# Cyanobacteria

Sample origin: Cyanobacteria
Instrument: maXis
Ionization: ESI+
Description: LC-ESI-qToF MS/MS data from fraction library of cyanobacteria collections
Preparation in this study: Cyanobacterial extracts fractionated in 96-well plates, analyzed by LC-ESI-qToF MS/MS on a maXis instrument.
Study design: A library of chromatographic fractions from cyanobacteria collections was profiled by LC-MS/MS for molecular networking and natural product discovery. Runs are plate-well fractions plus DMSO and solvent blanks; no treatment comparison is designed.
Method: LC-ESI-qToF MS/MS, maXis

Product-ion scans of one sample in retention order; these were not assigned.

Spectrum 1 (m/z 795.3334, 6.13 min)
133.084 <75>
226.950 <113>
227.960 <77>
267.193 <69>
301.144 <74>
320.879 <75>
355.228 <81>
386.146 <78>
425.792 <75>
431.271 <75>
535.128 <78>
660.365 <70>
722.680 <80>
727.460 <999>
728.461 <210>
729.470 <211>
730.478 <69>
793.531 <69>

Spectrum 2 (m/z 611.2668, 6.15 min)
149.025 <661>
152.079 <661>
189.037 <907>
264.989 <615>
281.125 <599>
303.107 <584>
332.121 <553>
336.126 <568>
359.811 <722>
428.156 <999>
470.224 <584>
506.222 <691>
541.573 <738>
541.827 <630>
547.982 <568>
607.379 <584>
609.372 <538>

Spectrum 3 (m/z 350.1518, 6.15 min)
103.930 <749>
145.168 <550>
146.059 <475>
183.063 <574>
189.042 <587>
204.093 <537>
217.038 <525>
226.107 <550>
233.070 <612>
240.104 <774>
263.091 <712>
264.901 <487>
277.092 <999>
294.676 <724>
306.672 <487>
331.074 <574>
345.227 <512>
348.328 <512>

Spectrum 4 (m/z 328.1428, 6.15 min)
54.038 <999>
118.976 <884>
121.074 <750>
145.020 <865>
189.045 <769>
203.124 <750>
225.106 <923>
233.071 <980>
241.160 <730>
251.134 <711>
267.266 <692>
286.302 <769>
310.300 <750>
313.272 <769>
321.122 <884>
325.795 <788>

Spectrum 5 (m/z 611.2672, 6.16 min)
226.954 <661>
260.082 <661>
268.049 <621>
271.979 <661>
301.136 <999>
337.250 <783>
371.152 <607>
372.163 <621>
398.250 <648>
401.473 <877>
472.289 <702>
486.879 <607>
494.799 <634>
495.091 <702>
497.560 <702>
544.396 <661>
594.424 <634>
603.785 <850>

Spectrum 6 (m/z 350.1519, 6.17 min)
115.076 <619>
144.096 <619>
145.017 <729>
161.064 <904>
187.017 <729>
189.039 <634>
198.077 <698>
227.101 <729>
240.113 <856>
251.187 <619>
258.055 <729>
261.107 <729>
262.146 <602>
276.788 <619>
328.190 <713>
328.696 <999>
331.665 <872>
348.302 <761>

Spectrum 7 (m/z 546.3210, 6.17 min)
121.066 <133>
133.086 <241>
137.850 <156>
149.134 <153>
183.103 <136>
244.070 <153>
247.199 <187>
265.164 <170>
303.146 <196>
336.264 <142>
391.351 <133>
403.232 <482>
486.346 <142>
527.313 <133>
529.370 <999>
530.374 <233>
535.836 <179>
543.357 <142>

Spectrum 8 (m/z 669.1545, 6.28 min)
152.952 <366>
226.951 <494>
393.301 <459>
478.825 <285>
523.235 <325>
527.164 <372>
533.224 <436>
535.944 <308>
547.238 <285>
553.244 <302>
554.251 <708>
565.240 <430>
567.227 <982>
568.222 <441>
582.246 <999>
583.246 <401>
644.823 <291>
666.507 <325>

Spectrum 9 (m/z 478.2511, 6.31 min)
191.023 <819>
274.164 <639>
298.178 <999>
313.365 <720>
329.203 <770>
369.196 <655>
408.841 <737>
411.222 <901>
426.214 <786>
432.832 <606>
434.010 <688>
434.187 <655>
434.460 <688>
437.264 <573>
439.039 <786>
446.281 <639>
451.048 <737>
475.321 <589>

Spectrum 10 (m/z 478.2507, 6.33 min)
133.080 <377>
135.052 <509>
166.093 <403>
201.125 <421>
218.048 <474>
221.142 <395>
277.213 <421>
333.945 <447>
335.165 <386>
354.892 <421>
370.148 <403>
434.256 <999>
435.255 <666>
438.059 <465>
441.753 <438>
449.281 <780>
475.308 <474>
475.340 <430>

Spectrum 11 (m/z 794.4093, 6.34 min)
129.997 <444>
134.103 <414>
147.088 <626>
344.810 <535>
363.191 <414>
511.187 <444>
571.820 <464>
618.258 <525>
679.376 <434>
687.798 <535>
718.825 <444>
727.454 <858>
728.467 <999>
730.981 <434>
743.222 <454>
745.448 <444>
757.300 <504>
758.341 <636>

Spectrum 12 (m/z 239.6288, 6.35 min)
129.061 <300>
131.001 <328>
151.092 <342>
157.096 <321>
165.107 <398>
166.105 <482>
172.947 <314>
177.109 <335>
182.100 <391>
196.105 <761>
202.043 <335>
204.120 <377>
211.134 <398>
214.126 <321>
218.137 <405>
219.140 <300>
225.146 <999>
237.145 <321>

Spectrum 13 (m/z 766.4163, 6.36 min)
148.089 <672>
174.095 <737>
175.150 <770>
216.933 <672>
240.157 <721>
288.939 <868>
366.142 <672>
375.242 <705>
391.911 <836>
409.814 <721>
413.277 <836>
442.953 <721>
462.846 <721>
590.522 <737>
661.236 <754>
695.495 <737>
762.455 <852>
763.464 <999>

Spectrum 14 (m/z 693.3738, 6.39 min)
158.965 <919>
226.949 <919>
319.217 <819>
349.276 <779>
373.908 <779>
385.177 <879>
392.715 <859>
400.167 <859>
419.188 <859>
421.186 <779>
455.266 <759>
541.750 <759>
551.776 <799>
592.525 <999>
596.747 <819>
612.890 <759>
639.790 <919>
689.499 <819>

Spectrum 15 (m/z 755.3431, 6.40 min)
111.122 <623>
220.935 <840>
275.149 <680>
363.161 <868>
418.211 <680>
419.184 <897>
509.802 <623>
563.004 <811>
607.204 <666>
673.191 <666>
684.443 <999>
689.359 <709>
711.961 <666>
719.022 <767>
724.726 <651>
726.838 <695>
752.508 <970>
753.447 <781>

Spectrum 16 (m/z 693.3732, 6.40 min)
117.053 <552>
220.937 <705>
226.947 <752>
301.133 <470>
317.981 <529>
319.054 <446>
323.262 <529>
343.743 <493>
357.159 <670>
394.958 <482>
419.182 <999>
456.732 <529>
559.341 <482>
592.976 <529>
612.117 <529>
631.378 <517>
647.321 <599>
691.455 <893>

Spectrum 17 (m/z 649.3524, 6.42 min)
191.100 <621>
203.125 <681>
259.153 <757>
276.077 <560>
323.258 <590>
363.160 <999>
403.187 <545>
417.198 <651>
425.137 <530>
524.837 <621>
605.827 <606>
632.013 <712>
632.393 <621>

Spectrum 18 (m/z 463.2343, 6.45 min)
105.069 <693>
121.102 <742>
127.038 <854>
177.112 <709>
191.050 <661>
252.913 <677>
256.189 <757>
303.160 <645>
306.189 <661>
311.202 <645>
353.259 <661>
397.252 <822>
406.229 <709>
425.239 <677>
429.192 <999>
444.072 <742>
444.208 <693>
447.218 <790>

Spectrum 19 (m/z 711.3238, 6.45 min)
121.069 <922>
220.931 <753>
226.952 <814>
301.144 <707>
355.274 <691>
420.171 <799>
430.896 <661>
462.225 <753>
465.362 <753>
528.812 <768>
574.950 <784>
623.279 <707>
639.400 <999>
655.503 <768>
665.403 <676>
677.261 <661>
708.507 <691>
709.441 <676>

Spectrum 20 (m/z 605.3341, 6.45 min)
87.891 <545>
133.089 <651>
147.086 <908>
169.047 <878>
199.093 <605>
256.262 <787>
270.970 <575>
275.139 <605>
286.937 <711>
295.011 <742>
301.845 <681>
325.214 <772>
400.805 <636>
452.185 <590>
476.481 <999>
536.792 <681>
559.384 <681>
603.428 <605>

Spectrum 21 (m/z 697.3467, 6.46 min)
258.906 <438>
281.160 <449>
301.139 <601>
321.065 <428>
400.805 <438>
419.177 <999>
424.902 <540>
430.919 <469>
518.836 <418>
544.830 <500>
560.881 <438>
629.339 <418>
632.257 <459>
648.750 <449>
653.162 <489>
655.364 <550>
694.482 <907>
695.435 <755>

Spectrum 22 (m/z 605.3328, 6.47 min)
113.075 <957>
152.944 <689>
290.989 <633>
296.147 <549>
321.240 <689>
327.011 <549>
364.207 <549>
380.823 <746>
381.293 <591>
414.909 <605>
489.301 <732>
491.848 <830>
491.994 <577>
529.024 <675>
537.211 <661>
540.833 <816>
584.118 <675>
603.410 <999>

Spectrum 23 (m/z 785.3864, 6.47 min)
170.039 <311>
390.849 <296>
457.404 <333>
547.810 <318>
659.983 <399>
683.442 <311>
686.191 <333>
688.137 <326>
715.483 <340>
716.484 <333>
717.406 <355>
725.476 <747>
727.299 <296>
734.529 <377>
741.892 <355>
781.511 <511>
781.589 <437>
783.486 <999>

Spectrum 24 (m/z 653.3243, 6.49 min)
144.092 <436>
153.097 <472>
157.116 <409>
227.951 <418>
255.135 <418>
271.150 <427>
290.225 <445>
361.179 <445>
369.171 <445>
369.244 <581>
402.180 <400>
490.904 <454>
508.244 <390>
593.087 <400>
639.402 <372>
649.451 <727>
650.451 <999>
650.524 <409>

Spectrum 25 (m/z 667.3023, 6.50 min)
127.017 <766>
147.999 <799>
158.962 <799>
234.212 <866>
285.059 <749>
288.922 <716>
360.861 <749>
376.247 <783>
414.257 <732>
462.862 <732>
469.888 <949>
551.210 <699>
564.818 <999>
567.238 <783>
643.994 <683>
652.713 <732>
664.484 <799>
665.430 <749>

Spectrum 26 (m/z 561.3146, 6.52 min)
105.073 <406>
127.147 <349>
140.020 <349>
149.093 <349>
167.084 <447>
205.103 <382>
273.063 <447>
288.921 <999>
299.956 <366>
321.243 <431>
337.159 <357>
352.888 <333>
390.891 <406>
455.252 <414>
484.225 <463>
529.344 <382>
544.007 <496>
553.623 <357>

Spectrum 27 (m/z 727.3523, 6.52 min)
70.056 <714>
90.978 <750>
227.101 <768>
229.142 <696>
256.899 <750>
257.020 <892>
360.872 <856>
379.120 <856>
383.254 <999>
416.211 <714>
465.160 <910>
504.303 <768>
544.787 <856>
604.304 <928>
647.097 <785>
674.254 <750>
716.925 <821>
723.418 <839>

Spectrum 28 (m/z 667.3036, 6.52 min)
135.049 <927>
158.977 <999>
214.070 <763>
271.149 <727>
311.935 <981>
329.155 <818>
369.221 <727>
533.297 <799>
544.476 <872>
555.788 <763>
588.000 <890>
595.366 <709>
609.898 <890>
618.934 <818>
620.291 <727>
651.407 <890>
663.436 <818>
664.449 <781>

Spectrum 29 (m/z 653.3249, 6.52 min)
155.068 <398>
177.103 <456>
226.950 <757>
227.116 <456>
334.250 <524>
358.152 <436>
375.198 <553>
387.120 <407>
394.294 <417>
404.882 <407>
426.968 <407>
542.152 <504>
633.448 <398>
649.459 <485>
650.450 <495>
651.316 <514>
651.388 <999>
651.448 <650>

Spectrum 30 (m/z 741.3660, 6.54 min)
150.195 <280>
239.201 <238>
283.170 <174>
331.172 <197>
334.952 <174>
385.172 <183>
410.808 <192>
463.255 <183>
608.478 <174>
660.237 <183>
662.120 <170>
674.610 <183>
692.971 <202>
721.513 <215>
722.000 <197>
735.708 <179>
737.426 <188>
739.455 <999>

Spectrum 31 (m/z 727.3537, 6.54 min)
164.077 <765>
171.099 <616>
226.957 <716>
247.138 <799>
338.911 <849>
377.266 <682>
417.656 <999>
444.062 <765>
488.490 <816>
522.439 <732>
523.235 <633>
578.795 <633>
588.834 <633>
612.780 <666>
638.777 <682>
643.306 <732>
665.791 <699>
695.430 <649>

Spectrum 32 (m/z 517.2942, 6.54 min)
146.126 <514>
196.044 <373>
226.951 <383>
233.117 <444>
253.051 <504>
304.908 <403>
328.184 <474>
386.172 <514>
419.170 <494>
425.964 <474>
474.189 <383>
483.865 <434>
489.167 <403>
496.167 <494>
514.352 <454>
514.813 <999>
515.074 <303>
515.368 <353>

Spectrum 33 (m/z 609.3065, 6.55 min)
113.062 <480>
157.026 <623>
158.964 <999>
212.115 <493>
218.071 <584>
230.107 <636>
265.105 <519>
302.162 <532>
340.121 <649>
358.035 <844>
373.211 <571>
405.173 <532>
483.213 <558>
495.826 <766>
554.882 <740>
561.134 <558>
607.384 <870>
607.435 <701>

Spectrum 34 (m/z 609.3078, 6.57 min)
128.957 <999>
171.063 <745>
200.105 <728>
214.111 <745>
220.933 <677>
270.134 <982>
294.925 <999>
311.306 <728>
327.193 <694>
336.921 <643>
350.891 <694>
352.817 <677>
464.820 <677>
496.873 <880>
543.125 <643>
567.932 <677>
572.318 <660>
607.261 <982>

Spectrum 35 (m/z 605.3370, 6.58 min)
227.954 <652>
238.138 <597>
262.917 <555>
274.914 <583>
287.142 <569>
331.165 <569>
331.230 <555>
331.958 <583>
332.230 <597>
349.278 <638>
407.327 <555>
420.190 <680>
440.881 <583>
462.964 <999>
474.375 <555>
479.882 <638>
515.549 <777>
538.336 <569>

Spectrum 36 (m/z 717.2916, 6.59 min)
123.954 <715>
130.994 <518>
150.969 <580>
262.917 <568>
265.167 <605>
276.788 <518>
305.175 <629>
309.182 <580>
327.190 <543>
330.123 <666>
339.186 <703>
375.236 <518>
455.341 <506>
623.739 <605>
653.406 <863>
654.421 <518>
713.434 <999>
714.430 <691>

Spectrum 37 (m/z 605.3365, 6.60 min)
164.111 <477>
221.141 <458>
243.117 <440>
281.187 <486>
318.936 <458>
332.252 <394>
333.234 <412>
334.239 <999>
335.225 <513>
357.805 <449>
364.252 <376>
400.919 <431>
432.797 <394>
447.970 <422>
500.280 <504>
587.411 <587>
602.558 <403>
603.316 <422>

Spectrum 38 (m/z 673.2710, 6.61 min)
106.954 <505>
226.947 <735>
233.105 <597>
265.167 <505>
271.162 <540>
300.301 <563>
304.244 <505>
363.166 <563>
389.036 <689>
538.770 <551>
540.031 <597>
555.098 <574>
571.000 <517>
606.159 <746>
630.156 <609>
669.282 <631>
669.395 <999>
671.419 <769>

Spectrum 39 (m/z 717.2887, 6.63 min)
219.124 <457>
265.164 <438>
289.138 <590>
303.228 <438>
383.877 <618>
394.305 <447>
437.416 <523>
442.161 <599>
445.880 <495>
476.966 <447>
483.157 <618>
523.268 <485>
590.308 <514>
600.821 <466>
617.805 <495>
713.429 <438>
714.424 <704>
715.450 <999>

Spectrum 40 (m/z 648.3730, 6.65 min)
105.071 <678>
133.983 <909>
158.967 <820>
215.175 <785>
219.118 <678>
226.950 <909>
265.167 <731>
268.068 <874>
274.159 <767>
281.172 <909>
435.166 <785>
454.853 <767>
623.352 <731>
623.794 <999>
626.555 <785>
631.441 <892>
632.443 <713>
638.189 <696>

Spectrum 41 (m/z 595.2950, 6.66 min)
171.063 <597>
199.095 <528>
226.968 <609>
331.176 <758>
371.169 <528>
406.408 <482>
420.349 <517>
424.893 <471>
460.875 <540>
462.669 <505>
476.810 <643>
501.180 <494>
537.261 <540>
571.823 <563>
586.606 <724>
592.442 <632>
593.450 <999>
593.774 <528>

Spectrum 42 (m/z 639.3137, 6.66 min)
188.058 <641>
220.939 <716>
226.954 <731>
242.097 <686>
252.267 <582>
275.102 <746>
291.219 <671>
308.095 <999>
319.931 <582>
339.259 <611>
362.935 <671>
387.891 <611>
405.146 <671>
532.305 <716>
569.741 <611>
636.345 <701>
636.561 <716>
636.878 <656>

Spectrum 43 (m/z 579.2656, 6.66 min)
131.083 <793>
153.055 <734>
169.045 <719>
214.154 <573>
226.948 <999>
233.926 <675>
236.131 <543>
286.313 <573>
293.915 <573>
330.159 <573>
385.184 <573>
406.216 <573>
424.922 <661>
435.288 <661>
493.026 <543>
548.238 <631>
563.322 <705>
577.398 <661>

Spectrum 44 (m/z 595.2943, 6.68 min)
178.113 <695>
303.128 <637>
317.186 <724>
327.218 <810>
331.168 <637>
335.185 <680>
392.876 <637>
393.681 <594>
416.860 <652>
538.769 <608>
548.918 <608>
549.767 <767>
568.568 <695>
573.904 <608>
581.393 <709>
590.975 <941>
592.432 <999>
593.328 <666>

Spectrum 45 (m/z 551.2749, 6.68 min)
240.925 <830>
241.144 <779>
248.159 <745>
270.105 <830>
297.140 <711>
304.144 <847>
314.202 <643>
319.767 <949>
336.053 <914>
356.906 <643>
391.890 <660>
400.867 <949>
466.261 <897>
472.280 <999>
484.807 <728>
509.257 <643>
539.749 <931>
543.273 <643>

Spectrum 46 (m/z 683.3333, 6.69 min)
132.990 <694>
158.979 <847>
235.135 <914>
245.062 <694>
268.922 <728>
269.131 <931>
326.898 <660>
327.103 <999>
331.197 <762>
339.226 <813>
350.239 <660>
461.185 <711>
507.830 <660>
597.319 <677>
609.352 <677>
613.406 <745>
660.697 <643>
673.876 <694>

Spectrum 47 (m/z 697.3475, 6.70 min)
135.054 <176>
226.947 <166>
288.922 <332>
288.947 <190>
301.211 <196>
313.282 <213>
369.216 <230>
371.157 <173>
463.088 <173>
505.859 <224>
507.086 <196>
554.868 <163>
600.260 <163>
601.738 <156>
637.843 <169>
664.939 <166>
694.510 <196>
695.431 <999>

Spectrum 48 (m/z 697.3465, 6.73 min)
133.098 <112>
226.955 <99>
227.951 <86>
238.120 <97>
268.962 <88>
288.922 <90>
340.863 <90>
427.112 <90>
438.312 <93>
492.876 <103>
569.718 <130>
586.790 <93>
622.280 <109>
622.841 <107>
657.868 <90>
685.086 <99>
695.430 <999>
697.336 <93>

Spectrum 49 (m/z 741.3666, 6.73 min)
134.092 <116>
228.140 <97>
307.213 <95>
349.172 <288>
369.921 <102>
441.902 <109>
499.262 <97>
514.755 <95>
523.828 <90>
549.115 <114>
602.867 <100>
634.806 <107>
667.384 <105>
674.363 <105>
698.010 <112>
710.742 <102>
738.665 <109>
739.455 <999>

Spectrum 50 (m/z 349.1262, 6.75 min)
159.103 <630>
227.062 <584>
234.142 <768>
249.852 <599>
253.086 <846>
261.149 <892>
274.093 <999>
274.858 <584>
275.099 <784>
278.904 <569>
282.886 <630>
286.913 <615>
305.259 <738>
324.127 <661>
335.062 <615>
346.344 <646>
347.222 <615>
347.371 <553>

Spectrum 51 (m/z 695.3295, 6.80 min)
216.924 <870>
238.940 <758>
274.143 <851>
355.053 <833>
368.209 <833>
418.886 <851>
420.235 <999>
420.894 <814>
424.899 <944>
426.910 <777>
456.476 <814>
568.190 <777>
572.447 <777>
593.097 <777>
627.373 <925>
644.802 <758>
651.250 <833>
670.395 <796>

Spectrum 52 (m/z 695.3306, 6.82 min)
87.880 <866>
222.080 <705>
262.188 <999>
288.924 <632>
294.926 <632>
297.247 <661>
385.212 <690>
452.447 <632>
490.873 <734>
492.890 <632>
514.832 <661>
564.789 <646>
570.193 <778>
621.794 <661>
680.443 <646>
691.931 <734>
692.494 <955>
693.374 <749>

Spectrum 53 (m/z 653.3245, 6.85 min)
115.115 <131>
167.063 <168>
175.031 <131>
199.093 <141>
214.863 <162>
226.956 <229>
287.149 <122>
401.136 <125>
458.179 <122>
471.361 <165>
474.827 <122>
475.261 <159>
549.824 <125>
570.260 <131>
602.443 <122>
609.098 <153>
649.448 <141>
651.404 <999>

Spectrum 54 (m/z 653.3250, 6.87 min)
209.086 <249>
221.135 <210>
226.946 <215>
263.130 <311>
271.147 <210>
288.932 <201>
333.247 <215>
345.238 <201>
350.190 <201>
394.903 <220>
409.891 <210>
450.823 <225>
540.837 <282>
563.178 <215>
564.232 <210>
592.748 <239>
648.658 <229>
651.411 <999>

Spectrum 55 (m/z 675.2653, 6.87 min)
120.942 <60>
157.109 <62>
189.067 <87>
234.962 <67>
275.079 <62>
307.227 <60>
347.199 <66>
349.079 <77>
349.177 <999>
350.181 <292>
351.180 <73>
352.190 <60>
433.332 <66>
434.214 <63>
505.211 <66>
572.333 <81>
671.390 <66>
673.364 <166>

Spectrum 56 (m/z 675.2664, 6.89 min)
131.067 <58>
153.052 <58>
221.872 <60>
289.805 <52>
305.205 <92>
348.280 <60>
349.176 <999>
350.181 <245>
351.184 <86>
353.270 <62>
363.933 <60>
495.251 <71>
515.437 <55>
586.852 <61>
634.475 <56>
642.939 <55>
672.385 <54>
673.361 <195>

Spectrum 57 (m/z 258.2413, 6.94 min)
95.080 <677>
117.096 <965>
127.093 <948>
133.065 <796>
133.082 <745>
141.167 <813>
149.130 <745>
155.043 <881>
162.073 <999>
178.989 <864>
186.923 <661>
188.018 <864>
191.868 <677>
215.205 <677>
219.054 <711>
224.200 <846>
232.935 <914>
256.310 <711>

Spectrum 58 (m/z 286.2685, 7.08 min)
132.017 <187>
140.114 <182>
204.067 <177>
216.921 <212>
219.139 <187>
220.934 <394>
238.943 <232>
255.106 <187>
268.299 <156>
284.189 <187>
284.299 <217>
284.331 <999>

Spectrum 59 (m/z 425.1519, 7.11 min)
153.018 <340>
161.030 <417>
218.915 <437>
238.964 <504>
288.925 <805>
289.920 <388>
290.915 <456>
338.215 <417>
354.223 <437>
365.195 <320>
366.195 <427>
385.171 <330>
389.369 <437>
390.257 <359>
391.351 <340>
391.441 <437>
408.677 <466>
423.422 <999>

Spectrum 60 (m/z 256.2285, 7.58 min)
95.088 <577>
96.100 <827>
97.105 <687>
101.946 <577>
102.091 <577>
120.115 <671>
142.048 <577>
178.984 <577>
188.988 <999>
189.166 <577>
193.069 <593>
196.912 <687>
197.018 <593>
213.926 <765>
215.047 <577>
229.221 <734>
231.014 <656>
233.014 <749>

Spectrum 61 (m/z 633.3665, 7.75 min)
220.926 <608>
228.954 <550>
237.149 <695>
301.169 <594>
303.306 <796>
305.215 <637>
339.918 <666>
344.116 <651>
362.922 <999>
362.966 <666>
430.914 <999>
473.701 <753>
499.130 <579>
565.126 <680>
595.227 <608>
630.438 <564>
631.340 <666>
631.747 <695>

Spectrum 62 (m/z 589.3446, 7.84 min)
148.054 <909>
158.964 <727>
221.030 <727>
254.143 <818>
261.115 <927>
287.265 <763>
347.881 <781>
362.930 <727>
371.390 <890>
388.964 <854>
447.712 <909>
464.814 <781>
505.709 <800>
515.890 <872>
522.860 <927>
525.284 <745>
553.826 <999>
586.208 <872>

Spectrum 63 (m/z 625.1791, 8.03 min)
289.184 <224>
290.929 <224>
412.199 <245>
420.881 <216>
447.250 <203>
451.211 <671>
465.235 <394>
466.234 <390>
493.252 <265>
503.240 <348>
509.225 <377>
537.242 <249>
538.257 <999>
565.251 <448>
593.892 <216>
607.268 <319>
610.489 <236>
623.250 <303>

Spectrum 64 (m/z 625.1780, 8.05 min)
435.254 <227>
465.227 <361>
466.231 <999>
493.260 <525>
494.268 <405>
503.246 <704>
504.251 <265>
521.250 <647>
523.234 <295>
524.241 <245>
537.253 <388>
538.255 <886>
539.258 <358>
540.255 <254>
547.229 <280>
565.244 <513>
566.246 <274>
567.251 <247>

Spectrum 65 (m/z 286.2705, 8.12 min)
79.881 <240>
144.102 <240>
184.878 <234>
197.119 <285>
199.861 <247>
217.852 <247>
218.943 <329>
220.938 <386>
225.023 <322>
241.146 <278>
243.233 <228>
244.236 <247>
249.215 <228>
268.311 <240>
272.036 <285>
274.058 <335>
283.272 <228>
284.291 <999>

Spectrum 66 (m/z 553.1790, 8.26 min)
184.883 <864>
226.063 <762>
264.909 <779>
265.142 <847>
268.112 <796>
285.110 <745>
288.919 <711>
352.893 <864>
354.974 <762>
366.893 <711>
371.255 <711>
401.187 <762>
419.188 <694>
455.210 <931>
468.716 <813>
473.142 <678>
486.858 <999>
493.272 <762>

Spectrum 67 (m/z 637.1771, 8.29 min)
226.951 <563>
288.918 <288>
362.928 <999>
430.908 <409>
477.229 <355>
491.208 <744>
492.198 <443>
501.233 <409>
503.238 <409>
536.241 <832>
537.279 <429>
538.244 <416>
563.224 <322>
573.095 <335>
579.261 <295>
597.091 <389>
620.459 <329>
634.446 <349>

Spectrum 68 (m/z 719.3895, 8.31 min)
135.053 <910>
158.965 <767>
214.156 <821>
226.945 <732>
316.143 <660>
350.199 <642>
362.936 <642>
372.966 <803>
389.171 <892>
421.350 <642>
448.953 <696>
493.313 <999>
495.849 <624>
544.318 <624>
553.787 <785>
642.257 <856>
715.614 <732>
719.390 <892>

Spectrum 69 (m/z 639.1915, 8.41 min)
336.952 <220>
424.911 <212>
451.215 <400>
466.229 <340>
491.201 <252>
492.217 <268>
494.270 <256>
502.228 <264>
503.246 <611>
504.243 <268>
522.252 <420>
523.229 <411>
538.248 <999>
539.262 <440>
565.248 <595>
567.246 <236>
595.300 <240>
609.549 <256>

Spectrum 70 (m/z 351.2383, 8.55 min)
99.060 <248>
141.965 <267>
155.175 <310>
205.099 <261>
213.222 <248>
220.140 <261>
228.914 <254>
241.218 <279>
251.031 <242>
257.069 <335>
275.275 <285>
310.304 <254>
311.146 <323>
313.292 <236>
321.165 <248>
341.165 <248>
349.135 <261>
349.180 <999>

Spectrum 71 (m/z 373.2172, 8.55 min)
133.083 <804>
134.093 <623>
135.111 <519>
235.140 <558>
236.172 <558>
256.820 <752>
295.197 <532>
309.264 <700>
311.192 <571>
344.108 <532>
355.379 <584>
371.157 <999>

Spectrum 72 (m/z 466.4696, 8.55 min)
114.994 <687>
126.982 <769>
135.065 <606>
242.276 <999>
349.240 <671>
351.276 <622>
364.226 <687>
424.173 <802>
429.365 <589>
438.175 <721>
463.779 <917>
464.234 <753>

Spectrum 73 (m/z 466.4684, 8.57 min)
114.988 <539>
127.975 <513>
135.051 <999>
200.956 <513>
202.961 <591>
237.112 <513>
242.282 <539>
269.959 <486>
313.269 <526>
365.271 <618>
383.153 <618>
401.211 <763>
409.794 <591>
423.055 <539>
439.279 <631>
444.030 <605>
444.235 <552>
463.235 <578>

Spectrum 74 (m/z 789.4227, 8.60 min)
226.956 <999>
247.152 <521>
309.275 <391>
381.235 <434>
430.929 <434>
466.887 <521>
474.380 <456>
501.711 <391>
534.052 <391>
642.091 <445>
671.442 <792>
761.700 <413>
785.531 <423>
786.066 <434>
